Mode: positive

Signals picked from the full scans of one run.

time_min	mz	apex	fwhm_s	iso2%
16.86	551.183	2.1e1	3	-
16.86	708.505	2.0e1	6	-
16.87	568.582	5.7e1	10	-
16.87	595.597	5.0e1	5	-
16.87	621.617	4.5e1	11	-
16.87	561.513	3.4e1	5	-
16.87	637.663	3.4e1	4	-
16.87	732.720	2.2e1	8	-
16.87	111.017	2.1e1	10	-
16.87	494.460	2.1e1	4	-
16.87	543.452	2.1e1	5	-
16.87	479.442	1.3e1	6	-
16.88	401.294	4.3e1	10	-
16.88	623.622	3.8e1	5	-
16.88	629.577	3.5e1	8	-
16.88	600.529	3.4e1	8	-
16.88	750.539	2.3e1	9	-
16.88	718.710	2.3e1	5	-
16.88	697.653	1.7e1	5	-
16.89	582.593	6.7e1	15	-
16.89	632.611	6.4e1	11	-
16.89	564.545	5.8e1	11	-
16.89	540.551	4.9e1	7	-
16.89	672.623	4.5e1	5	-
16.89	684.632	3.1e1	5	-
16.89	542.558	2.8e1	3	-
16.89	129.991	1.8e1	9	-
16.89	170.097	1.5e1	5	-
16.90	550.534	5.2e1	17	-
16.90	357.265	4.1e1	7	-
16.90	581.569	4.0e1	5	-
16.90	575.540	3.0e1	4	-
16.90	544.485	1.9e1	5	-
16.90	648.640	6.8e1	11	-
16.90	610.623	5.7e1	4	-
16.90	621.601	4.9e1	5	-
16.90	614.561	4.8e1	7	-
16.90	587.522	3.6e1	15	-
16.90	553.541	3.4e1	4	-
16.90	525.511	2.8e1	11	-
16.91	593.569	5.8e1	8	-
16.91	630.596	5.0e1	6	-
16.91	619.580	4.7e1	5	-
16.91	603.563	4.1e1	6	-
16.91	647.618	3.7e1	10	-
16.91	668.617	3.7e1	7	-
16.91	573.507	2.7e1	4	-
16.91	541.568	1.5e1	4	-
16.92	563.535	4.1e1	13	-
16.92	511.503	2.5e1	6	-
16.92	569.585	2.2e1	5	-
16.92	136.025	2.1e1	4	-
16.92	495.479	1.5e1	4	-
16.93	660.643	5.5e1	8	-
16.93	577.543	4.3e1	4	-
16.93	635.623	4.1e1	6	-
16.93	645.613	3.2e1	6	-
16.93	570.475	2.3e1	4	-
16.93	687.656	2.1e1	5	-
16.93	355.290	1.7e1	5	-
16.94	632.600	6.8e1	8	-
16.94	548.506	4.3e1	5	-
16.94	520.490	3.0e1	5	-
16.94	700.657	2.9e1	6	-
16.94	763.532	2.2e1	6	-
16.94	102.092	1.5e1	6	-
16.95	596.611	5.4e1	8	-
16.95	644.603	4.5e1	6	-
16.95	371.284	2.5e1	6	-
16.95	557.476	2.1e1	8	-
16.95	527.430	1.7e1	11	-
16.95	526.525	4.1e1	4	-
16.95	631.598	3.7e1	6	-
16.95	551.526	3.2e1	4	-
16.95	510.504	3.1e1	5	-
16.95	149.027	2.7e1	5	-
16.96	634.621	5.7e1	5	-
16.96	670.613	3.2e1	5	-
16.96	380.343	1.3e1	4	-
16.97	674.661	4.3e1	5	-
16.97	619.597	4.0e1	5	-
16.97	705.736	1.7e1	7	-
16.98	724.150	3.5e1	3	-
16.98	570.483	2.1e1	4	-
16.99	667.185	6.0e1	3	-
16.99	718.238	5.7e1	2	-
16.99	732.248	2.8e1	3	-
16.99	527.412	1.6e1	3	-
17.01	392.317	6.3e1	3	-
17.01	339.151	5.6e1	4	-
17.01	242.213	2.8e1	3	-
17.01	473.354	2.4e1	10	-
17.01	408.326	5.9e1	2	-
17.01	175.150	5.3e1	5	-
17.01	268.269	5.3e1	3	-
17.01	212.198	4.4e1	4	-
17.01	384.346	3.8e1	5	-
17.01	341.161	2.4e1	2	-
17.01	691.518	2.0e1	5	-
17.01	208.172	1.7e1	4	-
17.02	376.323	7.2e1	5	-
17.02	193.160	5.4e1	4	-
17.02	717.571	2.2e1	5	-
17.03	627.554	4.7e1	10	-
17.03	546.497	2.7e1	3	-
17.03	173.132	2.4e1	4	-
17.04	650.665	7.1e1	4	-
17.04	685.442	5.8e1	6	-
17.04	651.657	4.3e1	6	-
17.04	589.538	3.5e1	4	-
17.04	702.681	3.4e1	4	-
17.04	607.471	1.6e1	4	-
17.05	601.532	4.4e1	7	-
17.05	583.594	3.7e1	9	-
17.05	708.188	2.0e1	3	-
17.05	709.180	1.8e1	5	-
17.06	595.595	6.8e1	3	-
17.06	391.288	3.8e1	4	-
17.06	543.460	2.5e1	6	-
17.06	182.194	5.1e1	5	-
17.06	629.561	4.3e1	5	-
17.06	510.509	3.7e1	4	-
17.06	575.529	3.6e1	11	-
17.06	559.490	3.2e1	5	-
17.06	714.674	3.2e1	5	-
17.06	545.480	3.2e1	8	-
17.06	541.449	1.9e1	6	-
17.07	552.544	7.2e1	5	-
17.07	588.541	6.6e1	11	-
17.07	652.677	5.3e1	3	-
17.07	672.641	4.6e1	9	-
17.07	670.619	4.4e1	6	-
17.07	700.677	4.1e1	4	-
17.07	718.717	3.3e1	8	-
17.07	508.485	3.0e1	4	-
17.07	584.606	3.0e1	4	-
17.07	696.653	2.5e1	3	-
17.07	506.479	2.4e1	5	-
17.08	602.558	5.9e1	15	-
17.08	567.566	5.6e1	10	-
17.08	536.518	5.5e1	3	-
17.08	589.547	4.9e1	17	-
17.08	534.503	4.9e1	15	-
17.08	573.499	4.1e1	8	-
17.08	705.714	2.3e1	3	-
17.08	513.398	1.5e1	4	-
17.09	554.567	6.8e1	5	-
17.09	617.579	6.2e1	18	-
17.09	553.541	4.6e1	8	-
17.09	600.535	3.5e1	8	-
17.09	673.639	3.4e1	5	-
17.09	506.468	2.9e1	7	-
17.09	544.483	2.8e1	4	-
17.10	562.531	6.9e1	23	-
17.10	688.669	5.5e1	7	-
17.10	577.544	5.2e1	5	-
17.10	553.550	4.6e1	7	-
17.10	565.538	4.4e1	5	-
17.10	645.615	3.8e1	6	-
17.10	217.104	3.5e1	6	-
17.10	754.705	2.2e1	5	-
17.11	605.578	5.8e1	8	-
17.11	540.543	5.8e1	5	-
17.11	603.562	5.5e1	10	-
17.11	628.575	4.6e1	5	-
17.11	656.600	4.5e1	8	-
17.11	530.457	2.6e1	4	-
17.11	102.087	2.4e1	3	-
17.11	653.678	2.4e1	4	-
17.11	355.286	2.2e1	8	-
17.11	266.178	1.8e1	4	-
17.12	660.636	6.5e1	13	-
17.12	579.558	6.3e1	7	-
17.12	624.633	6.3e1	6	-
17.12	638.652	5.8e1	6	-
17.12	574.539	4.4e1	6	-
17.12	601.542	4.0e1	8	-
17.12	443.341	3.9e1	8	-
17.12	698.656	3.7e1	4	-
17.12	535.499	3.5e1	7	-
17.12	487.369	3.4e1	7	-
17.12	583.601	3.0e1	4	-
17.12	722.655	2.8e1	6	-
17.12	730.721	2.8e1	9	-
17.12	393.300	2.4e1	14	-
17.12	182.190	5.5e1	4	-
17.12	523.501	4.4e1	6	-
17.12	546.500	4.3e1	15	-
17.12	520.491	4.3e1	11	-
17.12	496.480	3.8e1	7	-
17.12	663.652	3.4e1	5	-
17.12	265.966	2.2e1	13	-
17.13	568.575	7.3e1	10	-
17.13	621.619	5.9e1	14	-
17.13	629.572	4.0e1	7	-
17.13	510.498	3.9e1	5	-
17.14	595.599	7.0e1	9	-
17.14	644.605	6.7e1	14	-
17.14	554.556	6.4e1	9	-
17.14	678.684	6.3e1	9	-
